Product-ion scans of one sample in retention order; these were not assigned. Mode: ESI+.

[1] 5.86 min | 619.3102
540.0057 <1.000>
619.3101 <0.863>
477.9904 <0.280>
558.0190 <0.254>
393.9720 <0.204>
455.9874 <0.190>
475.9908 <0.178>
415.9709 <0.172>
413.9753 <0.131>
331.9534 <0.099>

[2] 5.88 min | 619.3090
619.3085 <1.000>
540.0059 <0.836>
477.9887 <0.336>
558.0154 <0.300>
455.9882 <0.241>
393.9709 <0.195>
475.9951 <0.191>
413.9835 <0.098>
457.9817 <0.097>
227.1256 <0.094>

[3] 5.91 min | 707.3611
707.3594 <1.000>
705.3792 <0.091>
125.0919 <0.079>
355.1845 <0.064>
184.0733 <0.062>
313.2292 <0.061>
485.3251 <0.057>
521.2872 <0.055>
311.2539 <0.053>
245.1482 <0.052>

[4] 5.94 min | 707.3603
707.3636 <1.000>
606.4384 <0.177>
184.0737 <0.138>
705.3831 <0.138>
705.4440 <0.113>
231.1410 <0.112>
165.0891 <0.104>
127.0742 <0.099>
380.2129 <0.096>
143.1075 <0.094>

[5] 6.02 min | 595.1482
517.3710 <1.000>
577.1329 <0.525>
149.0225 <0.402>
578.1280 <0.211>
193.0490 <0.190>
294.2459 <0.179>
385.0905 <0.146>
321.2386 <0.112>
518.3748 <0.109>
322.2438 <0.094>

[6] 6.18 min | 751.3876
751.3870 <1.000>
749.4448 <0.121>
651.4591 <0.110>
228.2042 <0.097>
731.3947 <0.087>
133.0851 <0.085>
650.4516 <0.075>
227.2001 <0.073>
227.1280 <0.065>
421.3316 <0.062>

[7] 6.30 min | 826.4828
313.2732 <1.000>
245.1383 <0.953>
227.1282 <0.816>
483.3691 <0.505>
484.3702 <0.249>
314.2781 <0.225>
189.1138 <0.179>
246.1414 <0.129>
228.1332 <0.115>
125.0979 <0.093>

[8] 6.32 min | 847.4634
847.4592 <1.000>
309.2811 <0.150>
184.0726 <0.105>
751.5179 <0.100>
659.3679 <0.098>
659.4070 <0.093>
402.3617 <0.091>
592.2278 <0.090>
171.1008 <0.084>
752.5183 <0.078>

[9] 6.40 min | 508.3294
309.2790 <1.000>
508.3301 <0.188>
310.2830 <0.159>
428.3783 <0.059>
125.0952 <0.057>
244.0870 <0.055>
505.3293 <0.054>
213.1180 <0.050>
128.0796 <0.045>
145.0988 <0.043>

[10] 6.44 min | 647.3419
647.3401 <1.000>
567.3797 <0.076>
645.3951 <0.068>
528.3956 <0.041>
177.1163 <0.039>
227.1297 <0.031>
605.4078 <0.030>
305.2134 <0.029>
527.3892 <0.028>
149.0911 <0.027>

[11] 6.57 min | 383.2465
327.0757 <1.000>
283.2632 <0.531>
369.1208 <0.512>
183.0784 <0.333>
324.3336 <0.242>
223.0833 <0.198>
310.3109 <0.188>
166.0793 <0.184>
175.1201 <0.184>
153.0713 <0.179>

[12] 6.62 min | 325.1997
186.2221 <1.000>
184.2034 <0.212>
187.2271 <0.208>
325.1998 <0.208>
93.0721 <0.097>
107.0488 <0.078>
98.9885 <0.076>
188.1292 <0.076>
194.8835 <0.070>
212.1005 <0.070>

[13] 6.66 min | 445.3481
443.3334 <1.000>
309.2784 <0.333>
310.2824 <0.153>
445.3416 <0.065>
369.2964 <0.055>
442.3869 <0.039>
324.2971 <0.028>
283.2673 <0.026>
191.1116 <0.025>
323.2946 <0.022>

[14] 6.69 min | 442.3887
309.2792 <1.000>
310.2834 <0.343>
442.3871 <0.142>
323.2950 <0.110>
311.2865 <0.060>
121.1025 <0.053>
324.2988 <0.044>
93.0705 <0.036>
111.1181 <0.035>
155.1082 <0.033>

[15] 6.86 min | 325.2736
186.2222 <1.000>
187.2262 <0.208>
184.2055 <0.205>
151.0845 <0.127>
91.0524 <0.124>
185.0824 <0.118>
196.1478 <0.115>
107.0846 <0.106>
203.1057 <0.106>
123.1207 <0.102>

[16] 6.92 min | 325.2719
186.2224 <1.000>
187.2238 <0.063>
119.0845 <0.058>
95.0888 <0.056>
85.1080 <0.054>
92.0586 <0.041>
289.1759 <0.041>
105.0709 <0.040>
123.0810 <0.040>
131.0880 <0.040>

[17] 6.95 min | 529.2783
529.2782 <1.000>
409.3234 <0.100>
527.3220 <0.094>
313.2095 <0.090>
449.3250 <0.088>
179.1755 <0.080>
261.1427 <0.078>
198.1387 <0.076>
197.1309 <0.075>
213.1229 <0.075>

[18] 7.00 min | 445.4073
311.2937 <1.000>
312.2991 <0.259>
309.2795 <0.253>
310.2817 <0.220>
325.3088 <0.123>
326.3108 <0.053>
313.2972 <0.050>
442.3862 <0.045>
133.1002 <0.036>
324.2960 <0.032>

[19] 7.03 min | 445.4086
311.2944 <1.000>
312.2978 <0.253>
310.2819 <0.129>
309.2764 <0.122>
325.3086 <0.063>
95.0862 <0.037>
445.4055 <0.032>
109.0986 <0.024>
107.0865 <0.024>
313.3015 <0.022>

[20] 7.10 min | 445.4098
311.2945 <1.000>
312.2981 <0.272>
309.2790 <0.122>
325.3107 <0.058>
326.3158 <0.048>
310.2824 <0.046>
313.3028 <0.031>
95.0840 <0.029>
443.3377 <0.028>
93.0702 <0.022>

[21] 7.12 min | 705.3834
705.3806 <1.000>
519.3315 <0.084>
703.4428 <0.083>
311.2932 <0.077>
585.4326 <0.061>
227.1289 <0.053>
312.2994 <0.048>
433.2793 <0.044>
605.4555 <0.044>
604.4489 <0.043>

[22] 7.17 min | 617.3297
617.3301 <1.000>
497.3769 <0.097>
614.4083 <0.059>
498.3756 <0.041>
393.9736 <0.038>
283.1812 <0.037>
229.1406 <0.033>
540.0081 <0.033>
615.3591 <0.033>
299.1624 <0.032>

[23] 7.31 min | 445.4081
311.2942 <1.000>
312.2965 <0.357>
325.3125 <0.112>
313.3008 <0.071>
111.1180 <0.040>
445.4044 <0.039>
109.0991 <0.033>
219.1328 <0.027>
399.2382 <0.026>
95.0842 <0.026>

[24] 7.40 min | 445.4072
311.2943 <1.000>
312.2977 <0.391>
325.3105 <0.136>
313.3015 <0.052>
109.1012 <0.039>
445.4052 <0.029>
326.3101 <0.028>
95.0839 <0.023>
201.1266 <0.022>
153.1599 <0.021>

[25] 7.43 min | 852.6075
852.6075 <1.000>
850.5605 <0.014>
850.5002 <0.014>
177.1151 <0.012>
227.1227 <0.010>

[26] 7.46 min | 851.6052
851.6058 <1.000>
481.3562 <0.022>
849.5178 <0.018>
188.1018 <0.017>
173.1563 <0.014>
395.2758 <0.013>
479.3466 <0.012>
477.3246 <0.012>
849.5824 <0.010>
140.0649 <0.009>

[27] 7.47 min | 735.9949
133.0861 <1.000>
177.1095 <0.800>
733.4734 <0.717>
395.2769 <0.650>
377.2152 <0.642>
89.0589 <0.475>
283.1757 <0.450>
333.1869 <0.450>
396.2823 <0.442>
175.0953 <0.433>

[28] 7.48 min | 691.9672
309.2786 <1.000>
177.1122 <0.576>
133.0857 <0.504>
310.2826 <0.347>
221.1375 <0.253>
377.2131 <0.253>
89.0588 <0.224>
283.1748 <0.216>
289.1628 <0.208>
689.4679 <0.203>

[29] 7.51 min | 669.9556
133.0859 <1.000>
283.2631 <0.860>
311.2951 <0.833>
184.0724 <0.731>
283.1746 <0.462>
309.2807 <0.446>
333.1856 <0.425>
89.0580 <0.355>
569.3122 <0.355>
666.5898 <0.355>

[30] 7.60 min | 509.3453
509.3434 <1.000>
149.1290 <0.145>
507.3283 <0.124>
161.1330 <0.107>
283.1733 <0.107>
181.1615 <0.103>
319.2149 <0.093>
506.3552 <0.086>
93.0724 <0.084>
171.1191 <0.082>

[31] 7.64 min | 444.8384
311.2943 <1.000>
312.2975 <0.396>
111.0782 <0.099>
443.3189 <0.096>
313.3015 <0.089>
161.1327 <0.082>
312.2603 <0.055>
287.1960 <0.050>
402.4153 <0.049>
349.2864 <0.047>

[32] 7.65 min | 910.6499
910.6497 <1.000>
524.3624 <0.019>
381.2965 <0.017>
523.3627 <0.015>
349.1971 <0.015>
907.5607 <0.015>
117.0914 <0.015>
907.6140 <0.014>
551.3600 <0.014>
891.8232 <0.013>

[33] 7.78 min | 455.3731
327.0786 <1.000>
369.1240 <0.582>
328.0829 <0.225>
370.1281 <0.198>
411.1703 <0.150>
137.1339 <0.143>
395.3335 <0.096>
233.0375 <0.090>
339.3285 <0.090>
187.1477 <0.075>

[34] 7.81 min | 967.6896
967.6901 <1.000>
173.1527 <0.041>
174.1571 <0.013>
963.7360 <0.013>
964.7354 <0.012>
231.1979 <0.010>
117.0928 <0.010>
965.7480 <0.009>
115.1117 <0.009>
116.1156 <0.007>

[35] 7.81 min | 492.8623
173.1526 <1.000>
331.2073 <0.760>
430.2877 <0.620>
117.0920 <0.515>
429.2814 <0.497>
371.2417 <0.491>
491.3260 <0.450>
445.3031 <0.427>
311.2195 <0.398>
249.1889 <0.316>

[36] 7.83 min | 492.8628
331.2034 <1.000>
445.3153 <0.875>
173.1533 <0.817>
311.2176 <0.800>
389.2484 <0.783>
371.2370 <0.775>
117.0926 <0.708>
369.2576 <0.708>
487.3224 <0.708>
115.1120 <0.675>

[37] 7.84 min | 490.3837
117.0902 <1.000>
370.2600 <0.958>
173.1602 <0.944>
389.2473 <0.944>
311.2219 <0.889>
313.2717 <0.653>
447.2927 <0.625>
232.1292 <0.569>
331.2120 <0.569>
325.1118 <0.556>

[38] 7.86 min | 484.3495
481.3624 <1.000>
482.3617 <0.962>
371.2414 <0.835>
117.0907 <0.607>
173.1541 <0.595>
427.3040 <0.583>
311.2192 <0.544>
369.2638 <0.532>
201.1184 <0.519>
227.0690 <0.494>

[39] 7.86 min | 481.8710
223.1319 <1.000>
480.2658 <0.442>
133.0884 <0.333>
479.2631 <0.319>
413.2871 <0.304>
117.0911 <0.297>
371.2404 <0.290>
115.1013 <0.283>
123.1120 <0.268>
112.0670 <0.261>

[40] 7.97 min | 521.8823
173.1533 <1.000>
177.1102 <0.509>
117.0896 <0.477>
133.0879 <0.439>
369.2587 <0.388>
429.2807 <0.374>
175.1330 <0.360>
519.3594 <0.360>
89.0568 <0.351>
273.1740 <0.351>

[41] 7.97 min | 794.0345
791.5417 <1.000>
133.0855 <0.649>
177.1113 <0.631>
89.0591 <0.477>
124.0794 <0.286>
377.2204 <0.272>
463.2521 <0.224>
184.0743 <0.221>
289.1621 <0.221>
221.1394 <0.210>

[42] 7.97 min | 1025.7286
1025.7306 <1.000>
173.1528 <0.047>
115.1109 <0.033>
1021.7747 <0.020>
1022.7733 <0.016>
117.0929 <0.012>
231.1968 <0.011>
174.1579 <0.011>
408.3123 <0.009>
1023.6580 <0.009>

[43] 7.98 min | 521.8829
173.1534 <1.000>
369.2595 <0.880>
117.0917 <0.668>
115.1103 <0.636>
371.2358 <0.588>
231.1974 <0.564>
429.2861 <0.512>
175.1338 <0.456>
387.2661 <0.448>
133.0878 <0.432>

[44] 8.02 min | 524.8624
524.8619 <1.000>
173.1539 <0.030>
115.1116 <0.025>
429.2846 <0.025>
371.2375 <0.024>
311.2199 <0.021>
445.3129 <0.020>
369.2582 <0.018>
253.1432 <0.017>
174.1582 <0.016>

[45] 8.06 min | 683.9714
133.0856 <1.000>
177.1125 <0.582>
89.0592 <0.540>
283.1743 <0.414>
144.0768 <0.336>
421.2411 <0.290>
681.4697 <0.266>
377.2150 <0.248>
166.0907 <0.237>
551.3209 <0.224>

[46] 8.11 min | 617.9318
133.0862 <1.000>
177.1127 <0.606>
540.0044 <0.541>
89.0595 <0.426>
377.2148 <0.397>
615.4190 <0.252>
221.1376 <0.228>
421.2375 <0.209>
597.5635 <0.206>
361.1949 <0.190>

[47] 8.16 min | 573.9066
177.1130 <1.000>
133.0858 <0.980>
377.2141 <0.568>
89.0587 <0.467>
333.1874 <0.441>
421.2431 <0.360>
221.1374 <0.340>
485.3458 <0.337>
569.3108 <0.331>
263.1639 <0.311>

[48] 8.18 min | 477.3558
477.3560 <1.000>
171.1384 <0.160>
121.1063 <0.127>
107.0870 <0.120>
201.1623 <0.100>
137.0598 <0.095>
124.0886 <0.093>
322.2383 <0.093>
95.0868 <0.088>
175.1491 <0.088>

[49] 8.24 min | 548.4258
173.1546 <1.000>
115.1127 <0.937>
117.0929 <0.873>
545.3626 <0.618>
447.2867 <0.555>
231.1974 <0.491>
446.3204 <0.437>
546.8578 <0.400>
371.2405 <0.382>
429.2842 <0.382>

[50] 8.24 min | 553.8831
553.8832 <1.000>
550.6293 <0.089>
173.1531 <0.081>
552.3801 <0.071>
551.3859 <0.055>
171.1379 <0.052>
283.2631 <0.052>
429.2831 <0.050>
199.1716 <0.049>
201.1323 <0.047>

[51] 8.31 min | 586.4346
583.4060 <1.000>
582.9053 <0.594>
583.9036 <0.484>
584.4083 <0.246>
333.1667 <0.141>
584.9064 <0.082>
582.4025 <0.074>
293.1765 <0.073>
309.2803 <0.061>
583.3381 <0.054>

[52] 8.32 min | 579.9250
173.1540 <1.000>
371.2403 <0.517>
115.1116 <0.507>
117.0913 <0.492>
231.1953 <0.405>
429.2804 <0.390>
369.2628 <0.385>
233.1781 <0.315>
505.3362 <0.262>
311.2198 <0.255>

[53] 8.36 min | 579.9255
173.1543 <1.000>
115.1114 <0.485>
117.0908 <0.315>
231.1949 <0.281>
371.2406 <0.252>
429.2811 <0.227>
369.2618 <0.227>
311.2207 <0.205>
427.3039 <0.200>
233.1762 <0.176>

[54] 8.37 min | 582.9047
582.9047 <1.000>
173.1539 <0.026>
311.2216 <0.010>
387.2712 <0.010>
371.2403 <0.010>
369.2589 <0.010>
115.1115 <0.009>
429.2829 <0.009>

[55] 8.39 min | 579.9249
173.1547 <1.000>
117.0904 <0.523>
115.1114 <0.465>
577.4079 <0.402>
429.2835 <0.379>
231.1940 <0.326>
445.3119 <0.278>
371.2372 <0.263>
563.3772 <0.250>
369.2603 <0.230>

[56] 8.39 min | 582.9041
582.9036 <1.000>
173.1548 <0.041>
581.3914 <0.040>
115.1114 <0.020>
311.2169 <0.019>
369.2597 <0.017>
429.2837 <0.015>
117.0910 <0.015>
371.2386 <0.015>
427.2970 <0.013>

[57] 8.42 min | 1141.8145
1141.8142 <1.000>
173.1553 <0.118>
633.4319 <0.096>
117.0932 <0.086>
1138.8678 <0.080>
634.4374 <0.068>
174.1560 <0.067>
631.4214 <0.063>
97.0995 <0.048>
794.9692 <0.047>

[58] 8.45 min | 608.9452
173.1543 <1.000>
115.1118 <0.787>
231.1959 <0.534>
369.2647 <0.407>
117.0909 <0.343>
262.2520 <0.340>
255.2340 <0.312>
233.1786 <0.293>
171.1400 <0.290>
601.4230 <0.290>

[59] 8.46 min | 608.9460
173.1540 <1.000>
115.1115 <0.563>
117.0903 <0.562>
369.2582 <0.364>
231.1941 <0.361>
387.2744 <0.277>
371.2410 <0.274>
311.2194 <0.271>
429.2819 <0.214>
445.3197 <0.203>

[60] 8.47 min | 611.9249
611.9254 <1.000>
173.1538 <0.048>
115.1113 <0.025>
231.1952 <0.021>
117.0911 <0.019>
609.5007 <0.018>
371.2420 <0.017>
429.2847 <0.017>
387.2719 <0.015>
369.2608 <0.014>

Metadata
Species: Homo sapiens
Instrument: maXis
This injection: clinical group: transplant recipients, chronic illness; time: clinic visit; method: reverse phase C18, ESI positive, maXis Impact HD; treatment: immunosuppressant therapy after organ transplant; material: hand skin swab; extract: methanol 100%; side: Left
Dataset: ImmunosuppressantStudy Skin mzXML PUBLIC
